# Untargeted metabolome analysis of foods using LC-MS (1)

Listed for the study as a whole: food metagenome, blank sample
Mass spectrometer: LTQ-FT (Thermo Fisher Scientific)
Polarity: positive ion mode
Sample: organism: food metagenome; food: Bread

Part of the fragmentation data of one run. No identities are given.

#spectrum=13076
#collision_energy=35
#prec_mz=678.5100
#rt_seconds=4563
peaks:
440.412: 34
450.546: 78
455.661: 43
516.326: 44
569.404: 46
588.409: 63
597.836: 31
598.840: 40
637.093: 37
660.353: 100

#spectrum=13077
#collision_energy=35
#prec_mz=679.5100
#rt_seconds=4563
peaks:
450.490: 6
468.526: 5
496.691: 5
579.742: 6
588.595: 11
598.068: 15
637.098: 100
652.105: 15
660.976: 34
669.993: 6

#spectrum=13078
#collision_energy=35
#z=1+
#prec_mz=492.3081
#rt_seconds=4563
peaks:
184.079: 13
474.368: 100

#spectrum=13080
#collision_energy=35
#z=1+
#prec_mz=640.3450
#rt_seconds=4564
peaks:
538.369: 9
556.343: 82
586.399: 14
604.229: 47
622.216: 100

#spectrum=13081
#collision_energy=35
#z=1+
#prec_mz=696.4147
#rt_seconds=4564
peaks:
245.308: 21
337.299: 59
355.125: 48
473.390: 23
499.336: 100
516.594: 57
615.230: 24
660.610: 30
661.476: 71
678.232: 75

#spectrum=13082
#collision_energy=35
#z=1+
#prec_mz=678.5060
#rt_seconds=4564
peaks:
337.129: 34
478.312: 35
496.683: 100
510.365: 40
558.341: 93
588.275: 99
623.998: 59
636.699: 60
642.416: 86
660.613: 43

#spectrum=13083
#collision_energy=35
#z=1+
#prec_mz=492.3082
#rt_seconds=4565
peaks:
184.105: 17
474.388: 100

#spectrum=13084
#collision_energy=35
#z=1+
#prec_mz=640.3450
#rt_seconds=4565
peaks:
540.350: 8
556.403: 10
557.456: 22
558.309: 66
588.379: 15
605.430: 15
606.303: 42
622.237: 5
623.418: 38
624.374: 100

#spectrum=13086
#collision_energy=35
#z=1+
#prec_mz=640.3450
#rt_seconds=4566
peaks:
538.372: 9
556.317: 81
586.279: 17
604.224: 47
622.251: 100

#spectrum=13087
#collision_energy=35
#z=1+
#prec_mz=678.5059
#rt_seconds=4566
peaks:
450.430: 29
455.362: 89
496.568: 52
516.318: 59
526.018: 30
588.506: 100
636.818: 30
642.384: 33
660.572: 85
669.943: 21

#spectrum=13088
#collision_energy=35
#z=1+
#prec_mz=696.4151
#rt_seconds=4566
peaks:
263.305: 16
334.296: 15
355.159: 27
473.265: 23
516.956: 37
578.733: 17
606.314: 100
630.086: 14
661.309: 18
678.394: 38

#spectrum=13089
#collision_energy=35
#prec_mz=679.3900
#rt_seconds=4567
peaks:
422.425: 19
450.349: 37
527.896: 25
597.975: 19
637.013: 100
643.714: 20
651.914: 19
652.617: 20
660.932: 62
661.539: 56

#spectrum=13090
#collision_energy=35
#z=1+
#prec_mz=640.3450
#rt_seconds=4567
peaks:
540.367: 5
556.311: 10
557.508: 37
558.412: 57
588.372: 21
604.561: 4
605.436: 18
606.373: 41
623.141: 45
624.218: 100

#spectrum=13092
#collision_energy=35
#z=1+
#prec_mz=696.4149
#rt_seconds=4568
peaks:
337.404: 20
355.291: 67
451.419: 36
499.464: 77
503.451: 22
606.107: 100
619.579: 20
660.716: 32
677.675: 19
678.682: 64

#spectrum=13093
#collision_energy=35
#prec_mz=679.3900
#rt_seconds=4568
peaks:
293.165: 12
441.280: 11
517.369: 24
570.197: 9
589.091: 13
618.242: 15
619.061: 8
636.984: 100
651.952: 12
661.397: 35

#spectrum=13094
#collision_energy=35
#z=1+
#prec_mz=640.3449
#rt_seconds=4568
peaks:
540.483: 6
556.282: 9
557.337: 18
558.297: 65
588.238: 13
605.396: 10
606.256: 49
622.348: 4
623.349: 30
624.352: 100

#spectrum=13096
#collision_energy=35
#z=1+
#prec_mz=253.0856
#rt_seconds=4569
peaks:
151.016: 100
151.894: 7
165.996: 7
167.103: 8
169.039: 6
179.222: 8
197.227: 7
225.173: 9
235.043: 55
238.046: 19

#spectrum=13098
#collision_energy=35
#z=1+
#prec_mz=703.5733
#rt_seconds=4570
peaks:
520.451: 5
541.531: 6
623.318: 2
626.459: 6
685.532: 100
686.510: 14

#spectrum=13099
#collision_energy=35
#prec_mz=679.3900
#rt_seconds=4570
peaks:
423.499: 23
450.422: 25
473.970: 20
517.285: 18
580.280: 39
589.309: 37
637.156: 100
656.505: 36
660.482: 36
661.433: 38

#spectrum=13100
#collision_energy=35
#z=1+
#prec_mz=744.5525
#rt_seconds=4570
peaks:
603.600: 100
725.906: 3
727.233: 8

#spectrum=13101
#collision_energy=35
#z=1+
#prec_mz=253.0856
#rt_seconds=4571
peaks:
129.070: 5
137.032: 4
151.059: 100
175.058: 10
179.160: 9
193.124: 5
217.276: 13
225.060: 17
235.141: 39
238.068: 35

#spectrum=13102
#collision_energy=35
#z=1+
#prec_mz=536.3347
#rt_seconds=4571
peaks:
184.107: 9
468.384: 2
518.400: 100

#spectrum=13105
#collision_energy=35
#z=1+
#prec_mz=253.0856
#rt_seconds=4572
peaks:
128.925: 11
150.963: 100
152.016: 12
169.187: 8
190.899: 7
211.228: 12
217.183: 10
224.971: 12
235.298: 32
238.092: 17

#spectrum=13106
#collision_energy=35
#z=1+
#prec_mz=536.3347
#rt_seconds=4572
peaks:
183.975: 9
258.260: 4
518.379: 100
526.415: 2

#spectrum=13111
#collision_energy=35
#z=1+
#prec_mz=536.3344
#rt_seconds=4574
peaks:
184.026: 11
258.171: 3
518.377: 100
526.578: 4

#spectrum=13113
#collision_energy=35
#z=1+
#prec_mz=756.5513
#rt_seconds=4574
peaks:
262.115: 100
412.975: 27
575.169: 31
605.477: 21
613.438: 19
628.360: 40
738.255: 47

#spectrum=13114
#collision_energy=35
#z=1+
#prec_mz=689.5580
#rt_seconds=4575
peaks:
372.909: 7
547.824: 6
579.813: 10
608.448: 5
622.517: 9
660.206: 7
672.952: 49
673.669: 43
678.183: 100
679.314: 27

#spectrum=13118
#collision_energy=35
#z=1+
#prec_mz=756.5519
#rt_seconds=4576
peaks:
262.172: 31
316.240: 37
400.174: 46
615.734: 88
639.685: 34
655.542: 37
701.893: 100
718.462: 42
736.869: 80
738.333: 90

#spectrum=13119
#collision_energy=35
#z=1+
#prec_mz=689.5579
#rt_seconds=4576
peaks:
513.997: 12
550.732: 6
558.351: 4
601.083: 5
631.340: 6
672.649: 29
673.628: 47
674.709: 11
678.286: 100
679.362: 14

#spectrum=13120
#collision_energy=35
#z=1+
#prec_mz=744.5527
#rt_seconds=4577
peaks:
485.770: 2
603.622: 13
604.638: 100
684.188: 2
727.393: 5
728.238: 15

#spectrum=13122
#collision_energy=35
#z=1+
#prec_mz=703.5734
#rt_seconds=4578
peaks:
364.316: 3
451.022: 3
540.386: 10
541.629: 13
626.394: 12
633.328: 5
667.528: 2
676.614: 4
685.577: 100

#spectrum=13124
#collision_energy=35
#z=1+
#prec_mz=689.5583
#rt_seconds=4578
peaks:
312.173: 4
522.037: 5
558.529: 4
559.620: 6
579.604: 8
583.171: 5
672.583: 52
673.452: 48
678.276: 100
679.325: 23

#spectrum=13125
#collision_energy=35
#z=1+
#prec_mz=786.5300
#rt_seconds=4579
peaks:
559.960: 3
601.089: 4
601.691: 100
611.704: 2
688.867: 2
702.312: 3
768.670: 5

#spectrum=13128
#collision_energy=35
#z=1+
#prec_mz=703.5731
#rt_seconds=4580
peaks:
266.165: 3
364.354: 11
365.316: 4
542.091: 4
626.472: 7
629.917: 4
685.524: 100

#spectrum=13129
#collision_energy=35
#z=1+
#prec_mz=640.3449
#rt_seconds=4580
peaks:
539.444: 8
556.349: 26
557.334: 79
586.501: 7
587.336: 12
604.239: 17
605.322: 44
622.219: 48
623.232: 100

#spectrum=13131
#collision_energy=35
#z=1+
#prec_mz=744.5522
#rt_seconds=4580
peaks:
431.154: 3
486.114: 2
507.610: 4
604.088: 39
604.715: 100
666.244: 4
686.395: 2
699.213: 3
717.091: 5
728.191: 18

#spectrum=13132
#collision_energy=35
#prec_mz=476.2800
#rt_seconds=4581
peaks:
335.300: 61
415.247: 10
458.304: 100
459.130: 2

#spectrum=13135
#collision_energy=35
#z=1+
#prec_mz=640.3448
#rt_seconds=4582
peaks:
539.308: 8
556.507: 10
557.337: 64
586.830: 2
587.433: 10
605.189: 43
623.168: 100

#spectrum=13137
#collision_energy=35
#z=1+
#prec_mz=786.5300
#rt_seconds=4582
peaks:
601.591: 100
768.400: 3
770.045: 2

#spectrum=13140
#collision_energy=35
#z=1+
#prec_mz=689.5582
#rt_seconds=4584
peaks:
264.168: 2
476.419: 3
510.938: 3
599.139: 6
612.354: 5
653.184: 3
671.439: 100
672.388: 3

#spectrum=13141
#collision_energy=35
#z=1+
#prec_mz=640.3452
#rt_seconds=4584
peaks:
539.506: 6
556.390: 6
557.352: 69
587.225: 11
604.642: 6
605.309: 38
623.206: 100

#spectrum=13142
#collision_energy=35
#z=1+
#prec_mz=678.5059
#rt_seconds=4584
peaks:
422.365: 89
516.051: 100
517.154: 36
559.430: 40
588.153: 35
589.165: 68
606.903: 46
643.438: 40
660.634: 42
661.670: 50

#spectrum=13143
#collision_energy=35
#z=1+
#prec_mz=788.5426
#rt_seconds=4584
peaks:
602.999: 19
603.698: 100
728.570: 2
770.571: 2
771.289: 4

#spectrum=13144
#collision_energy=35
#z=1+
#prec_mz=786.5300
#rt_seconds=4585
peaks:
526.355: 3
601.588: 100
688.653: 2
736.517: 2

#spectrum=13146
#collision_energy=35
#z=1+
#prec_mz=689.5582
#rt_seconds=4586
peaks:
314.232: 5
526.174: 4
527.583: 4
559.488: 7
600.427: 8
601.057: 5
612.471: 21
657.496: 7
671.429: 100
672.162: 16

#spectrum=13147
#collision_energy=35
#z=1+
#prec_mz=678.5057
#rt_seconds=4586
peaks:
267.914: 57
368.885: 56
422.343: 71
450.773: 76
457.111: 100
469.361: 56
496.370: 66
559.585: 67
597.964: 83
643.269: 90

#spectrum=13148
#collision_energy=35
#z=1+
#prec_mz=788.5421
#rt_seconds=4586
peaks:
602.351: 6
603.605: 100
771.002: 5

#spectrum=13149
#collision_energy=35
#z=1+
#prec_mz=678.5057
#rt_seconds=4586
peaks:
446.107: 22
455.436: 17
459.055: 28
518.787: 20
551.269: 19
568.228: 36
620.323: 42
652.263: 22
653.195: 50
662.319: 100

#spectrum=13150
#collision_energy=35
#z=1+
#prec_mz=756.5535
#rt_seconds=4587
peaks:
478.459: 26
500.235: 24
579.691: 86
588.983: 49
713.571: 37
720.875: 28
737.854: 28
739.082: 100
739.687: 53
740.482: 61

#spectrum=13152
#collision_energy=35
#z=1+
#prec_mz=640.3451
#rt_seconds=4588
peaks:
538.461: 7
556.296: 78
586.267: 14
604.258: 46
622.258: 100

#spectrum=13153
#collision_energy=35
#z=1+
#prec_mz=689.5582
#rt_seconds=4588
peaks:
365.318: 3
599.342: 8
612.615: 3
653.441: 3
654.362: 2
671.429: 100

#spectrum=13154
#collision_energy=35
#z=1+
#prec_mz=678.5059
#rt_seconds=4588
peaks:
450.344: 39
455.316: 61
468.088: 38
495.296: 33
496.695: 45
558.251: 46
588.301: 100
642.381: 83
655.715: 34
660.379: 90

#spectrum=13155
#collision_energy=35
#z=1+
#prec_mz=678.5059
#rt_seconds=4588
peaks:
440.396: 78
450.677: 60
478.455: 54
496.300: 93
559.467: 44
569.408: 46
571.305: 58
589.251: 100
660.765: 57
670.089: 50

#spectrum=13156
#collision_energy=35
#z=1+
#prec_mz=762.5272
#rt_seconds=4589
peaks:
330.793: 5
412.978: 5
577.586: 100
621.497: 7
681.154: 8
684.090: 5
716.450: 5
727.649: 7
744.709: 11
745.439: 6

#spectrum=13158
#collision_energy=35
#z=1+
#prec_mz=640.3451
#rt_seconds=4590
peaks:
478.329: 2
538.471: 9
556.343: 78
586.339: 14
604.260: 47
622.236: 100

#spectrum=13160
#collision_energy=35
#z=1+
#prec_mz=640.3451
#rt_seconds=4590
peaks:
540.353: 5
556.326: 9
557.351: 15
558.393: 53
588.376: 14
605.278: 11
606.345: 43
622.475: 5
623.265: 34
624.285: 100

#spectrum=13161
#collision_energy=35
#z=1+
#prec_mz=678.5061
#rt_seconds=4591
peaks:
346.371: 33
429.851: 34
441.534: 47
477.480: 52
543.255: 59
551.458: 38
590.562: 34
602.577: 50
636.587: 44
647.741: 100

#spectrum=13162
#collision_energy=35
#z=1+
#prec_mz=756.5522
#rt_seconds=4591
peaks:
443.313: 51
566.687: 37
575.883: 72
603.802: 33
625.696: 33
640.767: 30
698.031: 32
709.117: 76
739.662: 60
740.448: 100

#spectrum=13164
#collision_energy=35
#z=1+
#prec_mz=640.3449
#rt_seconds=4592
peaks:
538.424: 9
556.310: 75
586.341: 16
604.283: 48
622.241: 100

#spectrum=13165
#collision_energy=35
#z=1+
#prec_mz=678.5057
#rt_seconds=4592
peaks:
450.396: 57
455.302: 75
478.522: 61
529.315: 26
558.226: 36
588.317: 64
612.544: 20
642.391: 100
659.656: 81
660.463: 64

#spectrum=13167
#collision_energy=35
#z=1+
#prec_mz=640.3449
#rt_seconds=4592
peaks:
540.408: 6
556.342: 10
557.478: 16
558.402: 63
588.419: 15
605.386: 12
606.313: 40
622.318: 4
623.426: 39
624.290: 100

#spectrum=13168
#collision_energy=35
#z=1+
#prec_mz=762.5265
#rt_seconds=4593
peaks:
523.303: 5
525.592: 3
577.584: 100
631.020: 3
664.698: 3
667.441: 4
681.600: 4
717.026: 2
744.349: 6
745.267: 7

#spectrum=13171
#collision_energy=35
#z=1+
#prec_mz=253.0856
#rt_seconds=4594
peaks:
128.997: 8
150.970: 100
151.947: 10
195.080: 6
197.060: 5
217.146: 16
225.080: 26
235.185: 47
238.271: 15
239.270: 7

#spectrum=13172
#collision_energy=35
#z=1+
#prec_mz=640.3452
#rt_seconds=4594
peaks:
540.326: 10
556.419: 6
557.592: 9
558.421: 90
570.709: 2
586.449: 2
588.296: 10
604.744: 6
606.286: 57
624.141: 100

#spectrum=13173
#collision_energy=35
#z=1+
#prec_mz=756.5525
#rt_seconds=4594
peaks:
362.087: 40
426.290: 72
478.571: 39
610.001: 100
652.562: 52
656.940: 38
677.100: 27
689.246: 31
699.398: 33
721.646: 68

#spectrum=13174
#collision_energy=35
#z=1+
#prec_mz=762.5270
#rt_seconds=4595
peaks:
394.818: 3
515.584: 3
547.474: 2
577.542: 100
721.628: 5
734.698: 2
743.819: 6
745.093: 3
753.331: 7

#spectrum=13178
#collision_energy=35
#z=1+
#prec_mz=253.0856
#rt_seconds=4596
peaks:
128.985: 8
150.971: 100
183.008: 9
197.060: 8
211.218: 10
216.996: 6
225.197: 19
231.258: 5
235.244: 39
238.073: 16

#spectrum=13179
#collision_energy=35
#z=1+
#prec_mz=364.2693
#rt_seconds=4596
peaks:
145.007: 5
259.311: 5
314.994: 8
319.726: 5
320.363: 5
322.274: 6
329.143: 8
346.271: 29
347.199: 9
355.424: 100

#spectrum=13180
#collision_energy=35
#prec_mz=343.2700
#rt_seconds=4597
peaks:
184.077: 15
256.265: 2
264.248: 11
307.150: 4
324.688: 8
325.303: 100

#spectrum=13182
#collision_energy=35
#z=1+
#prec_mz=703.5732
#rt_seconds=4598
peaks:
364.197: 2
578.765: 2
626.421: 7
627.735: 3
682.200: 4
685.505: 100
686.553: 29

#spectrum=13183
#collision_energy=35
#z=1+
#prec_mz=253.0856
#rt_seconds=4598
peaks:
94.947: 9
150.936: 100
152.055: 19
169.027: 12
183.169: 14
217.248: 9
225.035: 26
231.784: 15
235.176: 52
238.063: 22

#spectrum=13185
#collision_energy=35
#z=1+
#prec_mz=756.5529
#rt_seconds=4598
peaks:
261.987: 63
455.412: 64
471.428: 32
488.843: 71
660.017: 45
662.602: 47
666.180: 100
686.457: 71
738.094: 38
738.788: 65

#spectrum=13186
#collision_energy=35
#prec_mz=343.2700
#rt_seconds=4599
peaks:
183.944: 12
264.243: 9
307.288: 4
325.233: 100

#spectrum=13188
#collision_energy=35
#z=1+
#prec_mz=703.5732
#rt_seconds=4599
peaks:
407.363: 4
420.445: 7
631.355: 11
685.567: 100
686.464: 81

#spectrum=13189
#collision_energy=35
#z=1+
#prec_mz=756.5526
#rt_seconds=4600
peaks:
410.734: 43
456.518: 49
478.307: 68
495.573: 41
502.450: 48
568.304: 37
570.311: 78
571.538: 65
601.175: 37
613.685: 100

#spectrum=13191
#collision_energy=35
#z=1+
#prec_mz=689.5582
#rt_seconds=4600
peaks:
407.154: 12
588.875: 20
613.674: 20
631.165: 25
655.802: 11
672.490: 100
673.537: 92
677.785: 13
678.403: 86
679.263: 34

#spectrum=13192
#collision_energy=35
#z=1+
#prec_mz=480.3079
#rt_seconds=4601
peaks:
184.131: 89
450.524: 3
462.380: 100
463.113: 3

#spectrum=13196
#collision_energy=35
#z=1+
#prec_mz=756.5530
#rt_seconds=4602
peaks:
344.329: 53
470.975: 23
560.069: 60
614.566: 29
615.708: 37
738.989: 100

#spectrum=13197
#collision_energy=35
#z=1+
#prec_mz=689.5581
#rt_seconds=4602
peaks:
533.192: 55
578.101: 42
585.226: 20
610.231: 23
655.476: 83
659.326: 21
672.500: 50
673.424: 100
677.867: 25
681.993: 31

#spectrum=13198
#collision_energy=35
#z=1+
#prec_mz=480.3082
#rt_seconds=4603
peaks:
184.058: 89
339.238: 6
462.377: 100

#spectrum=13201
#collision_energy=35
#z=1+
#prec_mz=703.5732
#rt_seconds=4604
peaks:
343.358: 10
450.373: 11
468.289: 4
546.966: 7
569.503: 12
659.421: 20
669.421: 4
673.025: 25
686.559: 100
687.574: 57

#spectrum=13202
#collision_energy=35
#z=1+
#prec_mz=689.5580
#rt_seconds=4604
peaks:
387.221: 6
434.858: 11
529.784: 8
558.424: 6
573.476: 8
613.428: 7
672.660: 70
673.545: 100
678.436: 33
679.132: 13

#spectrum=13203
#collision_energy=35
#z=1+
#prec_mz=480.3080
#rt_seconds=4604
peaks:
184.084: 100
462.387: 97
463.307: 2

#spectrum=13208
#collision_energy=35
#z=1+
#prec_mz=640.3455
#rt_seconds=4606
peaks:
539.418: 7
545.382: 5
556.363: 24
557.407: 59
586.303: 5
587.385: 13
604.271: 16
605.336: 41
622.395: 74
623.295: 100

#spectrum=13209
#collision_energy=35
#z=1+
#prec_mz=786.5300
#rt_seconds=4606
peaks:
313.820: 3
601.550: 100
655.415: 4
688.442: 4
768.126: 2

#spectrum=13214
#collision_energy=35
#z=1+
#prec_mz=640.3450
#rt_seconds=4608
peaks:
539.419: 9
545.271: 9
556.409: 10
557.300: 46
578.447: 2
587.340: 12
604.443: 8
605.289: 27
622.630: 37
623.303: 100

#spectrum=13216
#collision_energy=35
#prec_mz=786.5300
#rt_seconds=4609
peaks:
601.506: 100
624.586: 2
688.561: 2
768.545: 5

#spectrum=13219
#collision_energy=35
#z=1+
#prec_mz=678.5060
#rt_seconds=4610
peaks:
349.696: 31
422.362: 56
445.311: 35
468.499: 68
469.499: 63
478.543: 45
496.211: 27
591.434: 28
633.360: 65
661.571: 100

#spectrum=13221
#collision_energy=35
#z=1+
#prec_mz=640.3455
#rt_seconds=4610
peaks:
527.555: 2
539.409: 9
545.351: 11
556.722: 10
557.448: 35
586.892: 4
587.497: 3
604.633: 7
605.341: 28
623.262: 100

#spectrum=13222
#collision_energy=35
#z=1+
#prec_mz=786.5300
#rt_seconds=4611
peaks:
382.234: 2
601.491: 100
602.181: 3
768.055: 6

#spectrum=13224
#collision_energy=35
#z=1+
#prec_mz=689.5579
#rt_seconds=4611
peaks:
283.155: 3
401.494: 2
506.876: 2
527.385: 6
573.319: 3
612.368: 9
629.508: 4
671.547: 100

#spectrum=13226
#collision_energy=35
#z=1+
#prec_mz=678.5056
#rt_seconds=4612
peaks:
349.280: 54
367.030: 55
427.951: 30
450.481: 21
468.034: 28
496.463: 47
497.381: 18
525.941: 17
539.353: 72
661.335: 100

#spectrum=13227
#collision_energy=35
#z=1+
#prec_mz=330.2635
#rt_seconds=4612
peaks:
155.038: 8
172.908: 8
211.182: 4
234.178: 3
234.839: 3
277.275: 25
283.895: 3
295.194: 100
312.257: 9
321.990: 3

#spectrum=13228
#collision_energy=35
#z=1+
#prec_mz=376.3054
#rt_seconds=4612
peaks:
225.009: 31
241.105: 80
263.252: 17
281.244: 42
289.113: 18
312.376: 24
323.285: 46
341.258: 65
344.971: 26
358.806: 100

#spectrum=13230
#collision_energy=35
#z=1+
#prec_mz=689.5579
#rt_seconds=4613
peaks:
347.309: 4
433.524: 3
569.289: 4
581.042: 4
590.150: 9
612.331: 12
671.443: 100
672.387: 5

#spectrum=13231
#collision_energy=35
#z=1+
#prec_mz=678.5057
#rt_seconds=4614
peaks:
297.219: 27
364.118: 74
422.270: 42
468.234: 100
496.541: 35
588.275: 35
620.424: 25
642.488: 57
659.521: 23
660.269: 29

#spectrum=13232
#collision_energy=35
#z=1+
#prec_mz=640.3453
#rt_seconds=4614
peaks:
538.350: 3
544.339: 10
556.339: 34
586.377: 6
604.353: 30
622.261: 100

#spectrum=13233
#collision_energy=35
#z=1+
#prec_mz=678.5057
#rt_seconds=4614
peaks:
349.207: 58
367.115: 41
450.519: 74
468.089: 62
469.307: 26
478.453: 42
589.314: 28
660.499: 100
661.331: 56
670.120: 41

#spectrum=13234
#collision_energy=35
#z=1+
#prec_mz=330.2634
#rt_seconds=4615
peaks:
155.055: 2
172.828: 19
295.040: 100
296.069: 2
312.369: 6
313.091: 6

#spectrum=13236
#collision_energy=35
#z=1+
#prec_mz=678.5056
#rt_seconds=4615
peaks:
189.029: 26
410.300: 24
422.345: 100
491.278: 11
505.593: 8
537.564: 14
558.423: 51
634.312: 9
659.850: 20
660.634: 9

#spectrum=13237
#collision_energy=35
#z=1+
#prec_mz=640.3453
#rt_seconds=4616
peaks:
538.395: 5
544.320: 8
556.361: 30
586.305: 7
604.289: 31
622.242: 100

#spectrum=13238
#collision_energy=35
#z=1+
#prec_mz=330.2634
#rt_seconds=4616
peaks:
172.930: 9
275.044: 3
286.998: 2
295.187: 100
312.178: 20
313.041: 4

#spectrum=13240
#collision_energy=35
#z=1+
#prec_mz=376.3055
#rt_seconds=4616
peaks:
194.879: 32
240.989: 100
309.151: 37
322.343: 28
326.919: 41
341.330: 83
345.159: 59
358.200: 96
359.249: 74
368.726: 25

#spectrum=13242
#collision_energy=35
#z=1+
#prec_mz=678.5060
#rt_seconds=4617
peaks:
365.205: 31
366.244: 82
422.348: 59
450.435: 54
468.265: 63
496.249: 59
538.913: 37
581.111: 31
659.540: 60
660.228: 100

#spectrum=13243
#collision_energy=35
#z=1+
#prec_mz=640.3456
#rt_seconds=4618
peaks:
538.480: 3
544.354: 7
556.291: 27
586.279: 6
603.765: 2
604.408: 28
622.253: 100

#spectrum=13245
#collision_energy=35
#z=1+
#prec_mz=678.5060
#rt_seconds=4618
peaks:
263.279: 23
427.724: 43
457.542: 30
508.017: 36
545.078: 23
573.579: 71
590.330: 71
631.289: 25
662.427: 100
663.582: 43

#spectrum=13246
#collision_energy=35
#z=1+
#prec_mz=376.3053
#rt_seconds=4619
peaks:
201.072: 21
241.021: 100
245.154: 10
282.959: 8
292.241: 13
323.341: 12
341.122: 67
344.170: 16
358.303: 27
359.191: 24

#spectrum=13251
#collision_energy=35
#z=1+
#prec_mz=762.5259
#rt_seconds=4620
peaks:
478.427: 3
480.440: 5
570.494: 3
577.546: 100
615.585: 3
676.016: 7
703.432: 3
744.408: 11
745.558: 6
750.267: 4

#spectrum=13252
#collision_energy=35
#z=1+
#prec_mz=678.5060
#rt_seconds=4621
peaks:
350.362: 28
366.769: 22
367.728: 63
387.315: 30
397.213: 39
424.277: 28
429.675: 51
495.546: 24
540.078: 100
607.235: 53

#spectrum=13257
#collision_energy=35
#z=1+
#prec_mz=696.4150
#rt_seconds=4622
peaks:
337.418: 45
355.147: 100
499.401: 29
515.987: 57
516.889: 53
572.755: 28
614.726: 40
639.060: 30
677.976: 37
679.639: 28

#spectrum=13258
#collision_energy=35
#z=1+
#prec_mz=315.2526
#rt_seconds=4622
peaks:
185.105: 5
279.296: 37
297.143: 100

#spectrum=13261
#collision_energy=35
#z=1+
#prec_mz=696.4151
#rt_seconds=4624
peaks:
337.283: 32
355.220: 100
499.434: 29
516.426: 41
517.160: 39
608.339: 25
623.429: 16
661.403: 20
678.005: 27
678.746: 33

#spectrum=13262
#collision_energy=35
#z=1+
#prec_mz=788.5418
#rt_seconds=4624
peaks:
270.094: 3
397.929: 3
603.558: 29
604.600: 100
640.462: 2
668.271: 4
771.313: 9
772.334: 38

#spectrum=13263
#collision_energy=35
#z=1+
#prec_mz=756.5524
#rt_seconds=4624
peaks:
273.099: 30
304.360: 24
408.458: 40
500.405: 27
608.403: 52
615.728: 100
699.012: 61
718.652: 25
735.304: 74
738.678: 31

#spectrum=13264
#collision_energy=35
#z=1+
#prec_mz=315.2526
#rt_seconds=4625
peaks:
184.946: 4
261.274: 2
279.166: 41
297.155: 100

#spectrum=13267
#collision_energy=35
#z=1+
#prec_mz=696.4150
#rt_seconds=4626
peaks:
245.201: 11
263.161: 13
337.341: 32
355.142: 100
499.442: 27
516.013: 16
516.831: 59
661.425: 26
678.263: 14
678.908: 9

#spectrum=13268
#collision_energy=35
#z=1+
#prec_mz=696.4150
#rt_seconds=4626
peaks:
338.352: 26
353.406: 20
355.159: 25
356.093: 33
485.555: 17
499.349: 23
671.133: 28
675.562: 18
678.641: 22
679.525: 100

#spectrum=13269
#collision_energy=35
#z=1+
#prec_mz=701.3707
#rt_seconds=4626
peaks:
539.413: 100
540.502: 18
